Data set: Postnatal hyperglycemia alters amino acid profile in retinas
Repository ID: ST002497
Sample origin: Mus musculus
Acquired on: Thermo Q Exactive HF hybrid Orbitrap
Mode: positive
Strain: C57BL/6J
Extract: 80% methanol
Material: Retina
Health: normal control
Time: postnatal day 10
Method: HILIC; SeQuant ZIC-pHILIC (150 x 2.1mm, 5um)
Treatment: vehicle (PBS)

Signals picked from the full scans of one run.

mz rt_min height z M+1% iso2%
379.238 2.63 6.9e4 - - -
397.379 2.63 6.7e4 - - -
408.135 2.63 6.6e4 - - -
346.274 2.63 5.7e4 - - -
320.258 2.63 5.4e4 - - -
224.063 2.63 5.0e4 - - -
313.176 2.63 4.9e4 - - -
315.093 2.63 4.6e4 - - -
244.191 2.63 3.9e4 - - -
293.191 2.65 4.2e5 2 40 -
703.575 2.65 3.5e5 1 50 -
314.305 2.65 3.4e5 1 27 -
327.008 2.65 3.3e5 - - -
500.379 2.65 3.2e5 1 25 -
418.243 2.65 2.5e5 1 17 -
295.227 2.65 2.1e5 - - -
279.159 2.65 2.1e5 - - -
271.227 2.65 1.8e5 - - -
306.279 2.65 1.5e5 - - -
416.228 2.65 1.3e5 - - -
322.078 2.65 8.3e4 - - -
365.222 2.65 8.3e4 - - -
241.180 2.65 7.8e4 - - -
440.358 2.65 7.8e4 - - -
249.185 2.65 7.3e4 - - -
312.232 2.65 7.2e4 - - -
98.985 2.65 5.9e4 - - -
316.136 2.65 5.8e4 - - -
729.526 2.65 4.8e4 - - -
729.590 2.65 4.2e4 - - -
157.170 2.65 4.0e4 - - -
404.061 2.67 3.2e5 1 24 -
329.005 2.67 3.1e5 - - -
101.060 2.67 2.6e5 - - -
387.042 2.67 1.9e5 - - -
277.216 2.67 1.9e5 - - -
147.065 2.67 1.7e5 - - -
134.096 2.67 1.4e5 - - -
297.242 2.67 1.3e5 - - -
282.279 2.67 1.1e5 - - -
331.002 2.67 9.1e4 - - -
321.170 2.67 7.7e4 - - -
314.196 2.67 7.5e4 - - -
350.304 2.67 7.4e4 - - -
320.243 2.67 7.3e4 - - -
293.175 2.67 6.8e4 - - -
286.274 2.67 6.3e4 - - -
306.243 2.67 5.4e4 - - -
281.247 2.67 4.9e4 - - -
321.206 2.67 4.2e4 - - -
413.176 2.70 3.5e5 1 21 -
432.238 2.70 3.3e5 1 29 -
369.170 2.70 3.3e5 - - -
277.128 2.70 3.1e5 - - -
272.258 2.70 2.6e5 - - -
731.607 2.70 2.5e5 1 47 -
286.237 2.70 2.3e5 1 26 -
276.217 2.70 2.1e5 - - -
294.154 2.70 2.1e5 - - -
790.380 2.70 1.9e5 1 52 -
129.055 2.70 1.7e5 - - -
281.102 2.70 1.6e5 - - -
507.184 2.70 1.5e5 - - -
266.138 2.70 1.2e5 - - -
328.431 2.70 1.2e5 - - -
262.143 2.70 1.2e5 - - -
288.253 2.70 1.1e5 - - -
119.049 2.70 1.1e5 - - -
203.107 2.70 9.6e4 - - -
436.254 2.70 9.2e4 - - -
338.196 2.70 8.7e4 - - -
508.223 2.70 8.6e4 - - -
83.050 2.70 8.0e4 - - -
343.199 2.70 7.6e4 - - -
309.169 2.70 7.6e4 - - -
570.283 2.70 7.0e4 - - -
330.263 2.70 6.7e4 - - -
294.227 2.70 6.1e4 - - -
303.232 2.70 6.1e4 - - -
157.050 2.70 4.5e4 - - -
508.180 2.72 4.8e5 1 25 -
442.337 2.72 4.5e5 1 26 -
272.201 2.72 4.4e5 1 25 -
331.216 2.72 3.5e5 1 28 -
258.206 2.72 2.8e5 - - -
277.180 2.72 2.7e5 - - -
429.207 2.72 2.3e5 - - -
221.117 2.72 2.1e5 - - -
295.190 2.72 1.9e5 - - -
159.065 2.72 1.8e5 - - -
409.162 2.72 1.6e5 - - -
190.050 2.72 1.4e5 - - -
111.044 2.72 1.2e5 - - -
326.196 2.72 1.1e5 - - -
380.233 2.72 1.1e5 - - -
161.096 2.72 1.1e5 - - -
249.112 2.72 1.1e5 - - -
265.148 2.72 1.0e5 - - -
272.222 2.72 8.1e4 - - -
285.133 2.72 7.7e4 - - -
93.070 2.72 7.6e4 - - -
237.112 2.72 7.4e4 - - -
415.211 2.72 7.0e4 - - -
312.217 2.72 7.0e4 - - -
323.175 2.72 6.9e4 - - -
319.226 2.72 6.4e4 - - -
256.263 2.72 6.3e4 - - -
332.279 2.72 6.3e4 - - -
260.168 2.72 6.1e4 - - -
514.359 2.72 6.0e4 - - -
577.367 2.72 5.0e4 - - -
210.135 2.75 3.6e5 - - -
118.065 2.75 3.5e5 - - -
235.133 2.75 3.0e5 - - -
246.152 2.75 2.0e5 - - -
246.098 2.75 1.7e5 - - -
91.055 2.75 1.7e5 - - -
209.060 2.75 1.3e5 - - -
326.178 2.75 1.2e5 - - -
467.301 2.75 1.0e5 - - -
263.200 2.75 9.4e4 - - -
270.149 2.75 9.3e4 - - -
302.232 2.75 9.2e4 - - -
211.169 2.75 8.9e4 - - -
314.269 2.75 7.8e4 - - -
412.180 2.75 7.7e4 - - -
209.154 2.75 7.2e4 - - -
460.269 2.75 7.1e4 - - -
445.233 2.75 6.4e4 - - -
490.244 2.75 6.2e4 - - -
344.207 2.75 6.2e4 - - -
277.712 2.75 5.3e4 - - -
155.143 2.75 5.3e4 - - -
388.045 2.75 4.6e4 - - -
171.138 2.75 4.1e4 - - -
330.116 2.75 4.1e4 - - -
177.113 2.78 3.3e5 - - -
232.169 2.78 3.1e5 - - -
239.128 2.78 2.9e5 - - -
338.142 2.78 2.2e5 - - -
225.149 2.78 1.8e5 - - -
241.086 2.78 1.4e5 - - -
367.269 2.78 1.4e5 - - -
236.164 2.78 1.2e5 - - -
328.154 2.78 1.1e5 - - -
249.171 2.78 1.1e5 - - -
244.154 2.78 1.0e5 - - -
269.211 2.78 1.0e5 - - -
338.222 2.78 8.4e4 - - -
456.317 2.78 7.9e4 - - -
385.988 2.78 7.8e4 - - -
253.179 2.78 7.8e4 - - -
244.227 2.78 7.5e4 - - -
162.091 2.78 7.3e4 - - -
269.174 2.78 7.3e4 - - -
324.126 2.78 7.1e4 - - -
313.237 2.78 6.8e4 - - -
265.180 2.78 6.4e4 - - -
293.211 2.78 5.9e4 - - -
524.371 2.81 2.3e5 1 27 -
158.154 2.81 1.8e5 - - -
191.164 2.81 1.7e5 - - -
308.206 2.81 1.4e5 - - -
291.180 2.81 1.3e5 - - -
256.169 2.81 1.1e5 - - -
309.076 2.81 9.8e4 - - -
527.296 2.81 9.0e4 - - -
246.149 2.81 7.4e4 - - -
249.148 2.81 7.2e4 - - -
290.008 2.81 6.3e4 - - -
420.201 2.81 5.6e4 - - -
357.235 2.81 4.5e4 - - -
235.169 2.81 4.2e4 - - -
218.067 2.83 2.1e5 - - -
260.077 2.83 1.2e5 - - -
163.075 2.83 1.1e5 - - -
298.147 2.83 1.0e5 - - -
197.153 2.83 9.0e4 - - -
489.314 2.83 8.9e4 - - -
272.185 2.83 8.5e4 - - -
274.165 2.83 7.5e4 - - -
265.143 2.83 7.3e4 - - -
828.552 2.83 6.2e4 - - -
123.117 2.83 5.9e4 - - -
123.081 2.85 1.9e5 - - -
237.149 2.85 1.5e5 - - -
214.180 2.85 1.5e5 - - -
400.342 2.85 1.2e5 - - -
217.122 2.85 1.1e5 - - -
326.962 2.85 9.1e4 - - -
611.370 2.85 8.8e4 - - -
253.143 2.85 7.8e4 - - -
86.006 2.85 7.6e4 - - -
193.122 2.85 7.5e4 - - -
388.226 2.85 7.3e4 - - -
267.062 2.85 7.3e4 - - -
544.339 2.85 6.5e4 - - -
328.958 2.85 6.2e4 - - -
202.122 2.88 4.3e5 - - -
272.131 2.88 4.2e5 - - -
207.159 2.88 3.9e5 - - -
304.180 2.88 3.3e5 1 18 -
229.199 2.88 3.1e5 - - -
332.085 2.88 3.0e5 - - -
526.293 2.88 2.9e5 - - -
243.127 2.88 2.8e5 - - -
255.159 2.88 2.5e5 - - -
224.185 2.88 2.5e5 - - -
225.257 2.88 2.3e5 - - -
335.212 2.88 2.0e5 - - -
246.170 2.88 1.7e5 - - -
369.351 2.88 1.7e5 - - -
502.293 2.88 1.6e5 - - -
239.164 2.88 1.4e5 - - -
568.340 2.88 1.4e5 - - -
236.128 2.88 1.3e5 - - -
288.013 2.88 1.3e5 - - -
217.107 2.88 1.3e5 - - -
239.031 2.88 1.3e5 - - -
224.128 2.88 1.3e5 - - -
223.133 2.88 1.1e5 - - -
234.134 2.88 1.0e5 - - -
445.288 2.88 9.9e4 - - -
219.138 2.88 9.4e4 - - -
423.275 2.88 9.0e4 - - -
267.159 2.88 9.0e4 - - -
251.164 2.88 8.8e4 - - -
400.244 2.88 8.7e4 - - -
310.104 2.88 8.7e4 - - -
172.169 2.88 8.3e4 - - -
192.138 2.88 8.1e4 - - -
519.189 2.88 7.8e4 - - -
302.196 2.88 7.8e4 - - -
163.112 2.88 7.7e4 - - -
139.112 2.88 7.3e4 - - -
511.328 2.88 7.1e4 - - -
255.008 2.88 7.0e4 - - -
288.180 2.88 7.0e4 - - -
213.091 2.88 6.9e4 - - -
222.149 2.88 6.8e4 - - -
335.221 2.88 6.7e4 - - -
302.166 2.88 6.6e4 - - -
212.121 2.88 6.4e4 - - -
357.956 2.88 6.1e4 - - -
258.112 2.88 5.8e4 - - -
243.169 2.88 5.8e4 - - -
273.196 2.88 5.2e4 - - -
113.096 2.88 5.0e4 - - -
624.273 2.91 3.9e5 1 50 29
130.032 2.91 3.4e5 - - -
258.116 2.91 3.0e5 - - -
449.385 2.91 2.9e5 1 29 -
240.163 2.91 2.7e5 - - -
251.127 2.91 2.3e5 - - -
226.193 2.91 1.5e5 - - -
398.275 2.91 1.4e5 - - -
211.133 2.91 1.3e5 - - -
522.355 2.91 1.3e5 - - -
652.412 2.91 1.1e5 - - -
270.112 2.91 1.0e5 - - -
439.084 2.91 1.0e5 - - -
296.183 2.91 9.9e4 - - -
121.101 2.91 9.4e4 - - -
200.165 2.91 8.6e4 - - -
183.138 2.91 7.8e4 - - -
261.977 2.91 7.0e4 - - -
363.981 2.91 6.2e4 - - -
533.341 2.91 6.2e4 - - -
228.123 2.91 6.0e4 - - -
628.383 2.91 5.6e4 - - -
163.133 2.93 3.6e5 - - -
225.134 2.93 2.2e5 - - -
204.105 2.93 2.1e5 - - -
149.060 2.93 2.0e5 - - -
229.073 2.93 2.0e5 - - -
462.288 2.93 1.8e5 - - -
201.105 2.93 1.7e5 - - -
482.324 2.93 1.5e5 - - -
225.160 2.93 1.4e5 - - -
211.096 2.93 1.4e5 - - -
168.039 2.93 1.4e5 - - -
268.211 2.93 1.3e5 - - -
334.083 2.93 1.3e5 - - -
372.310 2.93 1.2e5 - - -
232.154 2.93 1.1e5 - - -
290.074 2.93 1.1e5 - - -
187.079 2.93 1.1e5 - - -
260.185 2.93 1.0e5 - - -
238.231 2.93 9.9e4 - - -
336.119 2.93 9.8e4 - - -
540.331 2.93 9.5e4 - - -
401.262 2.93 9.5e4 - - -
230.134 2.93 9.1e4 - - -
696.437 2.93 8.5e4 - - -
260.131 2.93 8.4e4 - - -
584.357 2.93 7.8e4 - - -
199.169 2.93 7.6e4 - - -
129.091 2.93 7.6e4 - - -
250.143 2.93 7.5e4 - - -
218.154 2.93 7.4e4 - - -
379.248 2.93 6.3e4 - - -
279.250 2.93 5.9e4 - - -
464.285 2.93 5.8e4 - - -
127.012 2.96 4.5e5 - - -
317.189 2.96 3.8e5 1 20 -
252.066 2.96 1.8e5 - - -
259.982 2.96 1.6e5 - - -
153.091 2.96 1.2e5 - - -
325.222 2.96 1.1e5 - - -
180.159 2.96 9.3e4 - - -
227.175 2.96 9.1e4 - - -
173.154 2.96 8.7e4 - - -
604.354 2.96 8.0e4 - - -
252.072 2.96 7.4e4 - - -
196.133 2.96 7.1e4 - - -
650.396 2.96 6.2e4 - - -
237.091 2.96 5.2e4 - - -
166.042 2.99 4.0e5 - - -
222.112 2.99 3.7e5 - - -
224.019 2.99 2.0e5 - - -
258.149 2.99 1.7e5 - - -
199.133 2.99 1.6e5 - - -
197.117 2.99 1.5e5 - - -
195.138 2.99 1.1e5 - - -
189.047 2.99 9.4e4 - - -
137.096 2.99 9.3e4 - - -
241.154 2.99 9.0e4 - - -
202.180 2.99 7.1e4 - - -
165.046 2.99 6.3e4 - - -
241.167 2.99 5.5e4 - - -
425.312 3.01 4.0e5 1 32 -
360.977 3.01 2.7e5 - - -
196.144 3.01 2.4e5 - - -
172.146 3.01 2.1e5 - - -
395.338 3.01 1.9e5 - - -
95.086 3.01 1.9e5 - - -
145.133 3.01 1.8e5 - - -
608.385 3.01 1.5e5 - - -
370.295 3.01 1.4e5 - - -
174.149 3.01 1.4e5 - - -
181.122 3.01 1.3e5 - - -
257.106 3.01 1.2e5 - - -
220.145 3.01 1.2e5 - - -
560.328 3.01 1.0e5 - - -
245.143 3.01 9.9e4 - - -
562.344 3.01 9.8e4 - - -
295.057 3.01 9.3e4 - - -
186.149 3.01 8.1e4 - - -
342.248 3.01 8.0e4 - - -
139.075 3.01 7.8e4 - - -
115.087 3.01 7.3e4 - - -
99.081 3.01 6.8e4 - - -
248.185 3.01 6.5e4 - - -
165.010 3.01 6.5e4 - - -
132.011 3.01 6.1e4 - - -
648.380 3.01 6.0e4 - - -
204.069 3.01 5.8e4 - - -
151.112 3.01 5.8e4 - - -
461.622 3.01 4.7e4 - - -
276.180 3.01 4.6e4 - - -
214.157 3.03 4.5e5 - - -
254.094 3.03 2.6e5 1 18 43
564.359 3.03 2.5e5 1 41 -
218.138 3.03 2.2e5 - - -
155.107 3.03 2.1e5 - - -
89.071 3.03 1.6e5 - - -
267.181 3.03 1.5e5 - - -
158.075 3.03 1.4e5 - - -
200.085 3.03 1.3e5 - - -
383.301 3.03 1.3e5 - - -
220.133 3.03 1.2e5 - - -
188.164 3.03 1.1e5 - - -
163.031 3.03 1.1e5 - - -
272.149 3.03 1.1e5 - - -
323.055 3.03 9.7e4 - - -
516.301 3.03 9.5e4 - - -
518.318 3.03 9.4e4 - - -
169.122 3.03 9.3e4 - - -
368.279 3.03 9.2e4 - - -
474.291 3.03 9.2e4 - - -
179.106 3.03 8.9e4 - - -
177.127 3.03 8.5e4 - - -
173.117 3.03 8.2e4 - - -
184.133 3.03 7.9e4 - - -
131.082 3.03 7.9e4 - - -
468.308 3.03 7.5e4 - - -
234.149 3.03 7.3e4 - - -
227.164 3.03 7.0e4 - - -
360.060 3.03 6.6e4 - - -
253.046 3.03 6.6e4 - - -
182.118 3.03 6.0e4 - - -
496.304 3.03 6.0e4 - - -
90.056 3.03 5.8e4 - - -
195.102 3.03 5.8e4 - - -
494.324 3.03 5.6e4 - - -
241.143 3.03 4.5e4 - - -
628.315 3.03 4.4e4 - - -
124.087 3.06 3.4e5 - - -
183.102 3.06 3.3e5 - - -
344.279 3.06 2.3e5 1 26 -
